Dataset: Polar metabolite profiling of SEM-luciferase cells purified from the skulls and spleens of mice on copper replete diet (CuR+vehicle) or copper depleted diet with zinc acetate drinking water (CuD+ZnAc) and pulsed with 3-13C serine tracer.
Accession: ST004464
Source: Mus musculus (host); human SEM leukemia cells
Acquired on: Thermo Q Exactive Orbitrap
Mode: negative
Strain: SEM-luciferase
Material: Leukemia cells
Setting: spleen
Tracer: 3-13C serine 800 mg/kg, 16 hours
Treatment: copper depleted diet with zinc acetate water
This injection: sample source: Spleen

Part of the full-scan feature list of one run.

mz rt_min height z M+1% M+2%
199.171 6.29 4.9e5 - - -
116.935 6.29 4.8e5 - - -
193.012 6.29 4.3e5 - - -
112.017 6.29 4.2e5 - - -
223.025 6.29 3.9e5 - - -
73.030 6.29 3.7e5 - - -
118.015 6.29 3.6e5 - - -
291.975 6.29 3.4e5 - - -
281.029 6.29 3.1e5 - - -
198.005 6.29 2.6e5 - - -
182.995 6.31 7.9e5 - - -
237.125 6.31 3.5e5 - - -
171.103 6.31 3.5e5 - - -
386.817 6.31 3.3e5 - - -
195.030 6.31 2.8e5 - - -
479.086 6.33 1.4e6 1 24 -
189.091 6.33 8.8e5 - - -
199.991 6.33 6.6e5 - - -
202.044 6.33 4.6e5 - - -
471.100 6.33 4.2e5 - - -
109.030 6.33 3.8e5 - - -
264.070 6.33 3.7e5 - - -
213.002 6.33 3.6e5 - - -
115.040 6.33 3.2e5 - - -
212.003 6.33 3.2e5 - - -
167.989 6.33 3.1e5 - - -
140.036 6.33 2.9e5 - - -
212.076 6.35 1.0e6 - - -
225.041 6.35 7.9e5 - - -
152.036 6.35 4.6e5 - - -
437.075 6.35 3.8e5 - - -
129.056 6.35 3.0e5 - - -
474.088 6.37 8.8e5 - - -
460.901 6.37 7.6e5 - - -
530.121 6.37 6.8e5 - - -
139.004 6.37 4.8e5 - - -
547.113 6.37 3.7e5 - - -
156.031 6.37 3.6e5 - - -
129.039 6.37 3.2e5 - - -
84.009 6.37 3.1e5 - - -
432.084 6.37 3.0e5 - - -
384.819 6.37 2.9e5 - - -
261.996 6.37 2.6e5 - - -
141.020 6.39 2.9e6 - - -
72.993 6.39 1.9e6 - - -
183.030 6.39 1.1e6 - - -
593.119 6.39 7.3e5 - - -
185.987 6.39 7.2e5 - - -
276.073 6.39 4.0e5 - - -
74.025 6.39 3.5e5 - - -
274.980 6.39 3.3e5 - - -
370.060 6.39 3.2e5 - - -
459.907 6.39 3.2e5 - - -
237.078 6.39 2.5e5 - - -
419.065 6.39 2.5e5 - - -
85.005 6.40 7.0e5 - - -
235.046 6.40 5.7e5 - - -
216.015 6.42 1.2e6 - - -
170.994 6.42 1.2e6 - - -
221.082 6.42 7.2e5 - - -
207.030 6.42 6.3e5 - - -
241.218 6.42 2.5e5 - - -
102.028 6.42 2.1e5 - - -
373.079 6.42 2.1e5 - - -
127.004 6.44 2.8e6 - - -
137.941 6.44 6.7e5 - - -
415.009 6.44 4.2e5 - - -
127.898 6.44 3.4e5 - - -
135.045 6.44 3.0e5 - - -
588.991 6.44 3.0e5 - - -
154.981 6.44 2.4e5 - - -
217.036 6.46 7.8e5 - - -
349.059 6.46 7.8e5 - - -
435.079 6.46 7.6e5 - - -
575.108 6.46 6.2e5 - - -
260.049 6.46 5.9e5 - - -
197.979 6.46 4.5e5 - - -
173.046 6.46 3.5e5 - - -
203.057 6.46 2.7e5 - - -
191.057 6.46 2.7e5 - - -
205.160 6.48 1.2e6 - - -
242.177 6.48 1.2e6 - - -
305.052 6.48 1.1e6 - - -
257.031 6.48 1.0e6 - - -
125.900 6.48 5.4e5 - - -
251.078 6.48 4.4e5 - - -
584.978 6.48 4.0e5 - - -
549.987 6.48 3.6e5 - - -
503.197 6.48 3.2e5 - - -
365.074 6.48 2.2e5 - - -
293.176 6.50 1.6e6 1 26 -
331.049 6.50 9.7e5 - - -
229.977 6.50 9.5e5 - - -
523.076 6.50 8.2e5 - - -
152.981 6.50 8.2e5 - - -
505.065 6.50 6.7e5 - - -
229.036 6.50 6.4e5 - - -
390.050 6.50 6.2e5 - - -
137.025 6.50 5.7e5 - - -
124.994 6.50 5.5e5 - - -
189.052 6.50 5.5e5 - - -
458.041 6.50 5.4e5 - - -
257.996 6.50 4.5e5 - - -
153.992 6.50 4.3e5 - - -
407.065 6.50 3.8e5 - - -
427.055 6.50 3.5e5 - - -
127.040 6.50 3.3e5 - - -
459.060 6.50 3.2e5 - - -
330.053 6.50 3.2e5 - - -
300.018 6.50 3.2e5 - - -
308.991 6.50 3.1e5 - - -
179.035 6.50 2.9e5 - - -
222.983 6.50 2.8e5 - - -
241.021 6.50 2.5e5 - - -
291.009 6.52 1.0e6 - - -
183.013 6.52 5.1e5 - - -
115.077 6.52 4.3e5 - - -
219.969 6.52 4.2e5 - - -
334.999 6.52 4.0e5 - - -
136.994 6.52 3.8e5 - - -
366.971 6.52 3.5e5 - - -
163.077 6.52 3.5e5 - - -
422.005 6.52 2.9e5 - - -
201.114 6.52 2.2e5 - - -
343.030 6.52 2.0e5 - - -
124.041 6.52 1.9e5 - - -
100.986 6.54 1.1e6 - - -
131.035 6.54 8.7e5 - - -
131.018 6.54 7.1e5 - - -
244.008 6.54 5.4e5 - - -
145.051 6.54 4.3e5 - - -
451.092 6.54 4.0e5 - - -
292.068 6.54 3.8e5 - - -
159.067 6.54 3.4e5 - - -
233.067 6.54 3.1e5 - - -
155.035 6.54 3.0e5 - - -
151.997 6.56 1.5e6 - - -
121.030 6.56 8.3e5 - - -
325.999 6.56 7.1e5 - - -
83.025 6.56 6.7e5 - - -
404.046 6.56 6.6e5 1 41 -
269.132 6.56 4.5e5 - - -
223.046 6.56 4.2e5 - - -
425.058 6.56 3.6e5 - - -
123.015 6.56 2.8e5 - - -
409.027 6.56 2.4e5 - - -
296.889 6.56 2.1e5 - - -
364.053 6.58 7.8e5 - - -
251.998 6.58 3.9e5 - - -
224.003 6.58 2.2e5 - - -
155.001 6.60 2.0e6 - - -
106.041 6.60 1.2e6 - - -
132.057 6.60 9.7e5 - - -
109.041 6.60 7.5e5 - - -
107.037 6.60 7.4e5 - - -
408.061 6.60 6.7e5 - - -
381.032 6.60 5.1e5 - - -
226.182 6.60 4.2e5 - - -
236.106 6.60 2.8e5 - - -
293.140 6.60 2.8e5 - - -
291.036 6.60 2.3e5 - - -
122.968 6.60 2.1e5 - - -
295.886 6.62 2.4e6 - - -
148.034 6.62 1.0e6 - - -
361.079 6.62 9.1e5 - - -
194.992 6.62 6.1e5 - - -
337.332 6.62 3.7e5 - - -
302.053 6.62 2.9e5 - - -
175.062 6.62 2.6e5 - - -
126.905 6.62 2.3e5 - - -
382.064 6.64 1.3e6 - - -
403.062 6.64 8.9e5 - - -
198.986 6.64 5.3e5 - - -
187.062 6.64 2.4e5 - - -
200.998 6.64 2.1e5 - - -
243.180 6.64 2.0e5 - - -
391.089 6.65 5.7e5 - - -
292.032 6.65 4.0e5 - - -
342.045 6.65 3.7e5 - - -
101.061 6.65 3.0e5 - - -
326.014 6.65 2.4e5 - - -
112.988 6.67 2.6e6 - - -
297.884 6.67 2.0e6 - - -
125.900 6.67 5.5e5 - - -
96.009 6.67 4.4e5 - - -
377.074 6.67 3.1e5 - - -
161.036 6.67 2.7e5 - - -
112.004 6.67 2.6e5 - - -
208.047 6.67 2.3e5 - - -
263.041 6.69 4.3e5 - - -
80.012 6.69 3.8e5 - - -
578.932 6.69 3.7e5 - - -
393.050 6.69 2.6e5 - - -
81.046 6.69 2.4e5 - - -
185.082 6.69 1.8e5 - - -
395.065 6.71 1.1e6 - - -
379.070 6.71 8.5e5 - - -
173.082 6.71 6.5e5 - - -
96.978 6.71 4.7e5 - - -
247.995 6.71 4.4e5 - - -
389.074 6.71 3.6e5 - - -
229.997 6.71 2.5e5 - - -
359.049 6.71 2.3e5 - - -
144.007 6.71 2.1e5 - - -
203.057 6.71 1.9e5 - - -
191.040 6.73 1.2e6 - - -
241.218 6.73 2.4e5 - - -
407.084 6.73 2.3e5 - - -
427.941 6.73 2.2e5 - - -
379.090 6.75 3.7e5 - - -
151.002 6.75 2.6e5 - - -
405.069 6.75 2.5e5 - - -
228.161 6.75 1.9e5 - - -
407.065 6.75 1.8e5 - - -
336.328 6.77 1.4e6 - - -
433.081 6.77 1.1e6 - - -
351.075 6.77 9.6e5 - - -
108.000 6.77 5.3e5 - - -
377.055 6.77 5.1e5 - - -
394.069 6.77 4.5e5 - - -
125.900 6.77 4.4e5 - - -
102.056 6.77 3.2e5 - - -
139.994 6.77 3.0e5 - - -
341.197 6.77 2.8e5 - - -
161.046 6.77 2.6e5 - - -
167.021 6.79 2.4e6 - - -
362.043 6.79 2.0e6 - - -
365.054 6.79 1.9e6 1 13 -
135.945 6.79 1.4e6 - - -
277.038 6.79 8.8e5 - - -
201.052 6.79 5.8e5 - - -
299.881 6.79 5.5e5 - - -
272.023 6.79 5.5e5 - - -
386.035 6.79 5.5e5 - - -
495.081 6.79 5.3e5 - - -
323.080 6.79 4.1e5 - - -
101.036 6.79 2.8e5 - - -
413.075 6.79 2.6e5 - - -
236.106 6.79 2.3e5 - - -
349.015 6.81 1.3e6 - - -
116.983 6.81 1.1e6 - - -
366.074 6.81 1.0e6 - - -
305.025 6.81 6.6e5 - - -
383.065 6.81 5.1e5 - - -
207.013 6.81 4.6e5 - - -
183.000 6.81 3.8e5 - - -
403.557 6.81 3.7e5 - - -
369.086 6.83 6.3e5 - - -
163.018 6.83 5.7e5 - - -
357.069 6.83 4.8e5 - - -
421.080 6.83 2.3e5 - - -
336.063 6.85 2.8e6 - - -
258.023 6.85 1.2e6 - - -
377.035 6.85 7.9e5 - - -
405.086 6.85 6.5e5 - - -
382.053 6.85 3.2e5 - - -
267.073 6.85 3.1e5 - - -
153.031 6.85 2.9e5 - - -
449.076 6.87 4.0e5 - - -
293.069 6.87 3.9e5 - - -
154.963 6.87 3.1e5 - - -
206.164 6.87 2.9e5 - - -
135.025 6.89 1.2e6 - - -
338.079 6.89 9.3e5 - - -
380.053 6.89 8.0e5 - - -
185.007 6.89 5.6e5 - - -
298.157 6.89 5.1e5 - - -
98.490 6.89 3.1e5 - - -
82.030 6.89 3.1e5 - - -
243.031 6.89 2.3e5 - - -
290.058 6.89 2.2e5 - - -
316.992 6.91 2.1e6 1 12 16
263.059 6.91 2.0e6 1 12 -
376.051 6.91 1.6e6 - - -
189.022 6.91 1.6e6 - - -
337.049 6.91 1.5e6 - - -
380.066 6.91 1.1e6 1 20 -
362.055 6.91 9.2e5 - - -
76.970 6.91 8.8e5 - - -
322.003 6.91 7.9e5 - - -
132.057 6.91 7.2e5 - - -
227.202 6.91 6.0e5 - - -
167.018 6.91 5.8e5 - - -
359.024 6.91 5.2e5 - - -
395.046 6.91 4.8e5 - - -
329.074 6.91 4.7e5 - - -
328.061 6.91 4.7e5 - - -
361.059 6.91 4.6e5 - - -
352.070 6.91 4.1e5 - - -
138.968 6.91 4.1e5 - - -
228.013 6.91 3.8e5 - - -
307.030 6.91 3.7e5 - - -
467.087 6.91 3.6e5 - - -
321.064 6.91 3.4e5 - - -
136.994 6.91 3.3e5 - - -
184.962 6.91 3.3e5 - - -
381.080 6.91 3.1e5 - - -
157.012 6.92 1.8e6 - - -
127.004 6.92 1.6e6 - - -
244.028 6.92 6.0e5 - - -
170.010 6.92 6.0e5 - - -
352.058 6.92 5.6e5 - - -
151.994 6.92 3.6e5 - - -
353.037 6.92 3.1e5 - - -
102.028 6.92 2.2e5 - - -
349.040 6.94 2.1e6 1 16 -
135.025 6.94 1.4e6 - - -
322.994 6.94 9.0e5 - - -
248.081 6.94 3.7e5 - - -
108.992 6.94 3.3e5 - - -
281.249 6.94 2.6e5 - - -
293.050 6.96 1.3e6 - - -
340.079 6.96 5.3e5 - - -
212.018 6.96 4.6e5 - - -
227.005 6.96 3.0e5 - - -
350.054 6.96 2.8e5 - - -
348.056 6.98 1.2e6 - - -
342.981 6.98 6.0e5 - - -
125.901 6.98 5.4e5 - - -
331.029 6.98 5.4e5 - - -
373.063 6.98 5.1e5 - - -
367.008 6.98 2.3e5 - - -
189.022 7.00 2.5e6 - - -
117.020 7.00 2.5e6 - - -
353.054 7.00 2.3e6 1 14 -
245.044 7.00 2.3e6 - - -
88.041 7.00 2.1e6 - - -
341.020 7.00 1.4e6 - - -
380.066 7.00 1.4e6 - - -
133.015 7.00 1.2e6 - - -
291.054 7.00 9.5e5 - - -
313.024 7.00 9.4e5 - - -
291.084 7.00 8.3e5 - - -
369.014 7.00 7.5e5 - - -
86.025 7.00 7.4e5 - - -
315.034 7.00 7.3e5 - - -
188.025 7.00 6.9e5 - - -
394.939 7.00 6.7e5 - - -
197.978 7.00 5.1e5 - - -
172.958 7.00 5.0e5 - - -
231.032 7.00 4.2e5 - - -
200.986 7.00 3.9e5 - - -
275.003 7.00 3.8e5 - - -
229.036 7.00 3.2e5 - - -
246.043 7.00 3.0e5 - - -
161.027 7.00 2.9e5 - - -
115.040 7.00 2.9e5 - - -
112.004 7.00 2.8e5 - - -
435.079 7.00 2.4e5 - - -
120.070 7.00 1.9e5 - - -
80.965 7.02 1.8e6 - - -
118.051 7.02 9.7e5 - - -
249.043 7.02 9.6e5 - - -
299.063 7.02 5.3e5 - - -
98.025 7.02 4.6e5 - - -
391.070 7.02 4.2e5 - - -
239.004 7.02 3.9e5 - - -
100.988 7.02 3.2e5 - - -
162.969 7.02 2.5e5 - - -
241.218 7.02 2.2e5 - - -
135.025 7.04 1.8e6 - - -
135.026 7.04 1.3e6 - - -
163.018 7.04 7.5e5 - - -
135.073 7.04 4.7e5 - - -
166.015 7.04 4.6e5 - - -
134.989 7.04 4.2e5 - - -
114.020 7.04 3.8e5 - - -
269.132 7.04 3.3e5 - - -
161.046 7.04 2.1e5 - - -
153.031 7.06 2.7e5 - - -
237.077 7.08 2.6e5 - - -
88.004 7.10 1.6e6 - - -
166.055 7.10 1.2e6 - - -
95.980 7.10 8.1e5 - - -
141.020 7.10 6.0e5 - - -
307.067 7.10 3.0e5 - - -
125.007 7.10 2.3e5 - - -
181.072 7.12 3.2e6 - - -
128.983 7.12 1.0e6 - - -
275.047 7.12 5.5e5 - - -
156.002 7.12 5.3e5 - - -
333.045 7.12 4.5e5 - - -
257.030 7.12 3.4e5 - - -
325.096 7.12 2.3e5 - - -
247.995 7.14 9.1e5 - - -
100.041 7.14 8.0e5 - - -
290.993 7.14 5.3e5 - - -
353.091 7.14 3.2e5 - - -
82.030 7.14 3.1e5 - - -
136.994 7.14 2.5e5 - - -
341.976 7.16 5.4e5 - - -
135.039 7.16 3.4e5 - - -
98.967 7.18 2.2e6 - - -
220.984 7.18 1.0e6 - - -
298.988 7.18 4.7e5 - - -
343.053 7.18 3.6e5 - - -
291.000 7.19 9.4e5 - - -
160.026 7.19 7.9e5 - - -
302.053 7.19 3.5e5 - - -
246.026 7.19 3.3e5 - - -
